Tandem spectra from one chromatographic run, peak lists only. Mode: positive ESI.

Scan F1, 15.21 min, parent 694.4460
89.0598   672; 102.0680   180; 133.0858   693; 144.0765   190; 177.1113   363; 691.9658   691; 692.4691   984; 694.4446   9999

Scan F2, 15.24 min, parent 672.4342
80.0539   230; 89.0594   1169; 102.0668   343; 124.0811   287; 133.0859   798; 177.1124   302; 243.1528   214; 265.1650   299; 669.9538   822; 670.4596   1048; 672.4330   9999

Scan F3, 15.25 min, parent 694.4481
89.0599   544; 133.0851   411; 177.1119   246; 691.9666   981; 692.4678   861; 694.4451   9999

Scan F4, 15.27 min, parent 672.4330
80.0543   188; 89.0600   758; 133.0861   542; 177.1122   249; 221.1390   196; 669.9549   684; 670.4562   1014; 672.4318   9999

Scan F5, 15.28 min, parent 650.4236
89.0598   1220; 102.0670   195; 117.0908   243; 124.0806   290; 133.0851   1016; 177.1125   550; 221.1387   255; 265.1652   244; 647.9410   550; 648.4445   684; 650.4183   9999

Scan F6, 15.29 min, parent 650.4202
89.0595   1087; 124.0799   223; 133.0857   861; 177.1126   392; 221.1392   392; 265.1650   336; 647.9399   535; 648.4444   937; 650.4189   9999

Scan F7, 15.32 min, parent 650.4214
89.0595   810; 133.0855   600; 177.1121   324; 243.1517   245; 265.1646   205; 647.9402   591; 648.4431   875; 650.4195   9999

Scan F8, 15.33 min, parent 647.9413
89.0597   4309; 133.0855   3642; 144.0769   1285; 177.1110   1405; 647.9409   9999

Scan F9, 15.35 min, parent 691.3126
133.0863   199; 691.3114   9999

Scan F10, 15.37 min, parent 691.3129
89.0593   168; 133.0860   141; 691.3113   9999

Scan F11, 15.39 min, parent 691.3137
89.0598   187; 133.0865   155; 691.3125   9999

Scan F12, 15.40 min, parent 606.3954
89.0596   914; 102.0680   286; 133.0863   699; 177.1123   342; 199.1254   301; 221.1388   335; 265.1642   201; 604.4196   506; 606.3933   9999

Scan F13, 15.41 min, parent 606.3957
80.0541   209; 89.0601   903; 102.0679   240; 133.0852   700; 177.1103   416; 199.1246   234; 221.1395   272; 243.1508   224; 265.1624   274; 603.9156   255; 604.4147   602; 606.3929   9999

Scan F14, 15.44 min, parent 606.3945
89.0595   804; 133.0857   598; 177.1117   610; 221.1388   251; 604.4190   600; 606.3935   9999

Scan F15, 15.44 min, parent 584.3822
89.0602   697; 102.0676   396; 133.0861   777; 177.1133   572; 221.1387   434; 584.3806   9999

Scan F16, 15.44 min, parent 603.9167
89.0598   4687; 133.0854   4172; 177.1114   2179; 595.9034   2215; 603.9156   9999

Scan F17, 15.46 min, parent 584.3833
89.0596   1044; 133.0860   776; 177.1125   545; 199.1259   268; 221.1381   402; 243.1519   285; 582.4088   478; 584.3802   9999

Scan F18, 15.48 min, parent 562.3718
87.0433   536; 89.0595   1071; 133.0856   1016; 177.1120   837; 221.1382   673; 562.3671   9999

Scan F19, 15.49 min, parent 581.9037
89.0600   7050; 103.0385   2529; 133.0858   3506; 581.9013   9999

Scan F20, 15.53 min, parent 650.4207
89.0592   552; 647.9374   691; 648.4481   720; 650.4176   9999

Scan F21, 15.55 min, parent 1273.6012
581.2423   1457; 582.2465   444; 637.3050   9999; 638.3083   3374; 639.3115   700; 1273.5994   5034

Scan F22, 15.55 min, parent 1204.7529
368.3526   1127; 369.3560   235; 568.4566   9999; 569.4602   3523; 570.4631   637

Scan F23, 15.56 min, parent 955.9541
525.1797   230; 581.2424   3193; 582.2458   1027; 637.3044   9999; 638.3082   3615; 639.3115   810

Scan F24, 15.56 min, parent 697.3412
147.1167   934; 239.0475   503; 337.0237   2392; 393.0861   3564; 394.0912   526; 469.1177   509; 525.1797   2413; 526.1840   749; 581.2416   4748; 582.2468   1359; 637.3038   9999; 638.3066   3672; 639.3102   808; 659.2863   1678

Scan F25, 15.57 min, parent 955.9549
525.1799   267; 581.2424   3000; 582.2454   953; 637.3043   9999; 638.3079   3530; 639.3116   754

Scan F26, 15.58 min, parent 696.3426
147.1164   883; 239.0470   485; 337.0237   2469; 393.0860   3903; 394.0899   433; 469.1168   526; 525.1798   2788; 526.1860   494; 581.2427   5039; 582.2465   1439; 637.3032   9999; 638.3077   3193; 639.3091   558; 659.2858   684

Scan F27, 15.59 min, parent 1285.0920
581.2422   1113; 637.3053   9999; 638.3086   3520; 639.3120   865; 659.2866   6625; 660.2896   2237; 661.2951   531; 966.4415   1075; 966.9439   1103; 967.4456   897; 1273.5973   4367; 1274.6025   3227; 1275.6079   1161; 1285.0909   2539

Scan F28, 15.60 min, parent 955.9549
525.1811   281; 581.2427   3191; 582.2464   967; 583.2502   203; 637.3048   9999; 638.3082   3737; 639.3118   784

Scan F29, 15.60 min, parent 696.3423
147.1167   763; 239.0463   358; 337.0239   2280; 393.0865   3296; 394.0903   543; 469.1172   562; 525.1804   2386; 526.1837   607; 581.2429   4655; 582.2467   1338; 637.3038   9999; 638.3083   3593; 639.3110   487; 659.2892   644

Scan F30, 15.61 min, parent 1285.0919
581.2415   940; 637.3056   9999; 638.3087   3818; 639.3129   747; 659.2869   6386; 660.2900   2541; 661.2949   544; 966.4421   1071; 966.9431   1476; 967.4433   611; 1273.6003   4765; 1274.6067   3337; 1275.6089   1261; 1285.0924   2846

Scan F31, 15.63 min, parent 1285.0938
581.2444   1011; 637.3053   9999; 638.3091   3725; 639.3131   814; 659.2875   7060; 660.2915   2436; 661.2949   580; 966.4440   1074; 966.9460   1131; 967.4476   857; 1273.6040   4148; 1274.6063   3247; 1275.6085   1295; 1285.0917   2817

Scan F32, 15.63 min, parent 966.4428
581.2445   3464; 582.2477   906; 583.2518   299; 637.3060   9999; 638.3100   3921; 639.3143   715; 654.3313   626; 659.2870   7128; 660.2890   2981; 661.2925   588; 966.4420   6586

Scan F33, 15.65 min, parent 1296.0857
637.3047   945; 638.3094   352; 659.2866   9999; 660.2910   3576; 661.2940   715; 975.4514   337; 977.4340   2157; 977.9346   2198; 978.4360   1341; 978.9375   600; 1293.0819   476; 1293.5936   657; 1294.0973   468; 1296.0847   4008

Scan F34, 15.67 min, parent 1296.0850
637.3052   886; 638.3088   355; 659.2866   9999; 659.7877   388; 660.2901   3525; 661.2932   758; 977.4330   1938; 977.9363   2158; 978.4380   1446; 978.9387   460; 1293.0823   401; 1293.5913   644; 1294.1045   459; 1296.0839   4001

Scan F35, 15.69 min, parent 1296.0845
637.3058   887; 638.3096   396; 659.2867   9999; 659.7862   328; 660.2903   3491; 661.2930   633; 977.4333   2167; 977.9368   2234; 978.4366   1431; 978.9391   536; 1293.0848   376; 1293.5961   694; 1294.0992   518; 1296.0837   4443

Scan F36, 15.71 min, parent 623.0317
83.0496   1062; 289.9429   663; 331.9536   829; 393.9703   1230; 415.9715   746; 433.1556   3193; 455.9859   726; 475.9943   878; 477.9875   1296; 540.0068   2379; 558.0181   1017; 565.2479   1658; 621.3090   9999; 623.0312   3019

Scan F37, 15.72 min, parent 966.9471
581.2419   3115; 582.2474   1202; 637.3052   9999; 638.3100   3659; 639.3126   978; 654.3307   423; 659.2870   7719; 660.2906   2773; 966.9453   7553

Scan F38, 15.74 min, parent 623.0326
83.0490   959; 147.1169   1032; 331.9539   618; 393.9714   1000; 433.1561   2451; 434.1577   791; 455.9891   813; 475.9945   746; 477.9904   782; 540.0073   1664; 558.0164   805; 565.2486   1272; 621.3100   9999; 623.0316   2181

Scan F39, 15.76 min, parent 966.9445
581.2447   3637; 582.2475   1138; 637.3055   9999; 638.3098   3293; 639.3105   834; 654.3282   412; 659.2866   7704; 660.2903   2688; 966.9459   7172

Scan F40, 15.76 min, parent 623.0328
83.0498   326; 433.1550   1017; 477.9910   437; 540.0056   991; 565.2479   664; 621.3099   9999; 623.0314   2263

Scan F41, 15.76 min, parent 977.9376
103.0391   225; 581.2427   292; 637.3050   1205; 638.3093   485; 654.3300   311; 659.2874   9999; 660.2892   3315; 661.2948   836; 974.9380   761; 975.4420   759; 975.9364   492; 977.9359   7699

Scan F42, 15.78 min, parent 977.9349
103.0393   252; 341.3055   975; 637.3038   997; 638.3094   426; 659.2867   9999; 659.7867   233; 660.2911   3249; 661.2938   770; 974.9365   543; 975.4484   679; 977.9342   9272

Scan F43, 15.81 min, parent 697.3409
147.1167   898; 337.0239   2805; 393.0870   4204; 394.0900   713; 469.1165   615; 525.1796   2541; 526.1833   740; 581.2428   4931; 582.2443   1777; 637.3036   9999; 638.3053   3842; 639.3117   757; 659.2851   3767; 660.2884   784

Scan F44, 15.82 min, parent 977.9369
341.3051   9999; 342.3088   2389; 343.3103   297; 637.3059   218; 659.2867   2307; 660.2895   831; 977.9351   2049

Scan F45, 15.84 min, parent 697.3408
147.1165   956; 239.0467   583; 337.0237   2636; 337.2723   1079; 393.0863   3313; 525.1804   2524; 526.1843   760; 581.2419   4177; 582.2465   1404; 637.3033   9999; 638.3069   3525; 639.3074   775; 659.2859   2644; 660.2917   544

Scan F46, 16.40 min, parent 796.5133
80.9477   484; 89.0599   625; 439.2548   600; 794.0359   1222; 794.5378   1349; 796.5131   9999

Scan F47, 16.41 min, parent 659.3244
301.1408   1941; 659.3220   9999

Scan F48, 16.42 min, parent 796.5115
80.9480   430; 89.0601   431; 133.0869   372; 437.1922   386; 439.2562   771; 794.0378   1236; 794.5372   1391; 796.5140   9999

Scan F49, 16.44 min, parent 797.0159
80.9480   740; 133.0854   656; 437.1959   556; 439.2558   915; 794.0343   564; 794.5386   1466; 795.0397   673; 797.0128   9999

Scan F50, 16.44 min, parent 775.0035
89.0598   590; 133.0866   430; 772.0212   831; 772.5224   1590; 773.0274   606; 775.0017   9999

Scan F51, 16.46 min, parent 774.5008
89.0600   576; 133.0864   355; 144.0774   261; 772.0210   1218; 772.5243   1092; 774.5002   9999

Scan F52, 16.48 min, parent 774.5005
89.0595   529; 133.0847   435; 772.0224   1368; 772.5264   1277; 774.5010   9999

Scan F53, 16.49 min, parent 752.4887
89.0594   739; 133.0851   543; 144.0765   218; 177.1121   278; 750.0089   900; 750.5104   1058; 752.4880   9999

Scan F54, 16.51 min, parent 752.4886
89.0596   505; 133.0854   449; 177.1119   241; 750.0093   1140; 750.5123   926; 752.4875   9999

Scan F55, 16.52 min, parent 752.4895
89.0598   778; 124.0802   171; 133.0860   726; 144.0779   285; 177.1127   268; 750.0104   953; 750.5130   1059; 752.4874   9999

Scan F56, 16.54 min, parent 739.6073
89.0595   546; 381.2970   9999; 382.3011   1986; 737.4604   489

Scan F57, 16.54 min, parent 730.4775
89.0597   566; 133.0853   651; 177.1121   290; 727.9947   1077; 728.4963   931; 730.4733   9999

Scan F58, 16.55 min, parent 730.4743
89.0598   1025; 102.0677   237; 133.0860   686; 144.0773   210; 177.1112   329; 591.5319   285; 727.9966   1063; 728.4974   893; 730.4748   9999

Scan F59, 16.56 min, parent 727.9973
89.0594   3913; 133.0856   2435; 144.0777   1942; 177.1114   1599; 727.9951   9999

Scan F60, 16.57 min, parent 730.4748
80.0541   150; 89.0594   539; 133.0858   467; 144.0772   168; 177.1117   288; 727.9954   861; 728.4967   894; 730.4741   9999

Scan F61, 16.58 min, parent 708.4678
89.0596   907; 133.0859   743; 177.1127   331; 221.1391   290; 705.9871   480; 706.4860   893; 708.4615   9999

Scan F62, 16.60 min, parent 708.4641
89.0601   818; 124.0804   165; 133.0856   509; 144.0759   190; 177.1116   191; 221.1380   202; 705.9840   795; 706.4864   787; 708.4616   9999

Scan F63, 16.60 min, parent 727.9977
89.0598   4943; 133.0858   4821; 144.0764   2084; 177.1111   2032; 727.9954   9999

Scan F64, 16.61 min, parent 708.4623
89.0597   554; 133.0861   484; 144.0770   156; 177.1116   211; 705.9838   720; 706.4858   841; 708.4611   9999

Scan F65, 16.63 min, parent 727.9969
89.0595   4477; 133.0856   4255; 144.0767   2220; 727.9966   9999

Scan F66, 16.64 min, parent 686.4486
80.0542   190; 89.0594   1058; 124.0807   267; 133.0857   853; 177.1119   439; 683.9720   673; 684.4697   638; 686.4476   9999

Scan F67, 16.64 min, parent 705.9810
89.0596   3418; 133.0857   3259; 144.0773   1849; 177.1121   1744; 563.5026   2220; 704.4279   1565; 705.9816   9999

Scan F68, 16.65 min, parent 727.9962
89.0598   5307; 133.0858   3969; 177.1120   1921; 727.9952   9999

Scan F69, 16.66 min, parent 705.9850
89.0592   4135; 133.0858   2798; 144.0766   1230; 563.5052   1695; 704.4295   1719; 705.9833   9999

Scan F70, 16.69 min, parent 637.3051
83.0489   434; 147.1164   2500; 189.1629   475; 260.9915   1003; 337.0229   3774; 393.0859   4675; 394.0883   857; 637.3030   9999

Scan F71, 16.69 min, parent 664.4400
89.0595   1383; 102.0673   461; 133.0856   1511; 177.1120   656; 221.1382   357; 661.9570   401; 662.4575   812; 664.4348   9999

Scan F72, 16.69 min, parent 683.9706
89.0593   3933; 133.0853   2820; 144.0774   1527; 177.1118   1151; 682.4173   1876; 683.9711   9999

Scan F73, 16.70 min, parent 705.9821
89.0594   3022; 133.0858   1974; 144.0766   2212; 563.5022   2215; 675.4570   1578; 704.4280   1565; 705.9806   9999

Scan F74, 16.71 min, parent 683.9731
89.0595   3535; 133.0854   2622; 144.0773   1121; 177.1114   1245; 682.4183   1816; 683.9709   9999

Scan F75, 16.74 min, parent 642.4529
89.0595   9877; 102.0675   4588; 133.0860   9999; 177.1121   4000; 221.1385   3224; 639.9407   3787

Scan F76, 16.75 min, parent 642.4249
89.0597   1160; 102.0678   338; 133.0859   785; 177.1132   461; 199.1253   334; 221.1380   315; 265.1640   373; 639.9467   377; 640.4429   873; 642.4221   9999

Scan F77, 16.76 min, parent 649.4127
89.0597   782; 103.0387   618; 133.0860   451; 646.9334   846; 647.4354   702; 649.4111   9999

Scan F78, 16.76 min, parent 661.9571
85.1014   1196; 89.0597   3562; 133.0854   3613; 144.0770   2124; 177.1120   2186; 659.2872   2076; 660.2899   2575; 660.4023   3632; 661.9576   9999

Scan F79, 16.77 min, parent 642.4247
80.0537   149; 89.0593   988; 102.0669   173; 124.0809   211; 133.0854   855; 177.1126   363; 221.1392   181; 265.1643   165; 639.9470   408; 640.4456   518; 642.4221   9999

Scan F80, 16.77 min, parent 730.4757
89.0600   421; 727.9988   642; 728.4989   798; 730.4733   9999

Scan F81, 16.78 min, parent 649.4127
89.0595   912; 133.0865   533; 646.9361   542; 647.4372   1077; 649.4098   9999

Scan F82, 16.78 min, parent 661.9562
89.0599   3178; 102.0669   1318; 133.0859   3249; 144.0762   1487; 177.1115   1282; 659.2848   2101; 660.2882   2805; 661.9540   9999

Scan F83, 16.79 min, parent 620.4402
89.0596   9999; 124.0801   3622; 133.0856   6104; 177.1119   4446; 540.0070   4599

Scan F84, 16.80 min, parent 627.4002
89.0594   594; 103.0390   589; 133.0856   434; 301.1412   746; 625.4214   737; 627.3976   9999

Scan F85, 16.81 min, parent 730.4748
89.0595   507; 591.5338   781; 727.9970   916; 728.4980   1023; 730.4735   9999

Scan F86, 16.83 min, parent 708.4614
89.0596   473; 133.0861   343; 381.2961   771; 705.9841   638; 706.4868   801; 708.4603   9999

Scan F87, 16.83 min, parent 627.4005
89.0590   527; 103.0384   682; 133.0851   419; 301.1414   809; 625.4257   601; 627.3976   9999

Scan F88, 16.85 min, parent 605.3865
89.0594   799; 103.0390   899; 124.0808   317; 133.0855   477; 603.4079   614; 605.3843   9999

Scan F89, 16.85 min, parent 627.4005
89.0594   435; 103.0386   693; 133.0859   630; 301.1414   950; 625.4225   851; 627.3990   9999

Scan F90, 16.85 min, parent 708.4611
89.0593   565; 133.0856   464; 381.2971   856; 705.9774   905; 706.4846   654; 708.4593   9999

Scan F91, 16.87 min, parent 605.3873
89.0594   908; 102.0677   341; 103.0399   841; 133.0862   667; 603.4080   652; 605.3843   9999

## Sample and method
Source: Burkholderia cenocepacia
MS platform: impact II
Medium: M9 minimal medium
Genotype: wild type
Strain: J2315
Method: positive mode, impact II
Extract: ethyl acetate
Title: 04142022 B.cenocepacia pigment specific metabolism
